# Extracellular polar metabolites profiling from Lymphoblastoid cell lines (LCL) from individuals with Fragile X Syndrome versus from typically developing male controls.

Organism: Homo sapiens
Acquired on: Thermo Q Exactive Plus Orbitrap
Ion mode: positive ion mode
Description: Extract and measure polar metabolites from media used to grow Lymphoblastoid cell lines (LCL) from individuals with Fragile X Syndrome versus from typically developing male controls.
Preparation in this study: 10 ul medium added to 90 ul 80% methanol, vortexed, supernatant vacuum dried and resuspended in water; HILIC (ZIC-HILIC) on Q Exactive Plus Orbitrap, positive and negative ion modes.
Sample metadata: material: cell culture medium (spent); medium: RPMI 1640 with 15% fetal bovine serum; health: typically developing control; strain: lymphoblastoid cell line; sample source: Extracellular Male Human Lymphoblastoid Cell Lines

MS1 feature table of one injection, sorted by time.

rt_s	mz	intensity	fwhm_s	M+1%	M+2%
822	205.004	3.9e4	70	-	-
822	186.185	2.7e4	19	-	-
822	97.992	2.3e4	18	-	-
822	158.991	1.9e4	9	-	-
824	137.107	3.1e4	69	-	-
824	188.107	2.9e4	26	-	-
824	150.055	2.2e4	10	-	-
825	156.149	3.0e4	13	-	-
825	184.169	2.7e4	20	-	-
825	154.097	2.3e4	20	-	-
827	113.090	7.9e4	60	-	-
827	164.128	2.7e4	25	-	-
828	108.081	3.2e4	42	-	-
828	132.077	2.9e4	13	-	-
830	124.041	3.1e5	34	-	-
830	83.015	3.9e4	126	-	-
830	610.183	3.2e4	38	-	-
830	141.091	3.0e4	12	-	-
831	221.931	3.1e4	13	-	-
831	168.102	2.9e4	47	-	-
833	203.006	1.8e5	162	-	-
833	236.957	4.0e4	98	-	-
833	169.097	2.8e4	31	-	-
834	144.077	2.8e4	28	-	-
834	262.906	2.8e4	9	-	-
834	165.102	2.7e4	37	-	-
834	138.103	2.6e4	20	-	-
834	133.076	2.4e4	10	-	-
834	178.107	2.1e4	13	-	-
836	201.972	1.1e5	164	-	-
836	186.185	3.6e4	13	-	-
836	154.109	3.3e4	73	-	-
836	108.056	3.3e4	92	-	-
836	303.920	2.6e4	16	-	-
836	131.070	1.9e4	10	-	-
837	71.050	4.2e4	47	-	-
837	79.022	3.9e4	114	-	-
837	168.025	3.6e4	28	-	-
837	150.112	2.9e4	18	-	-
837	208.133	2.5e4	15	-	-
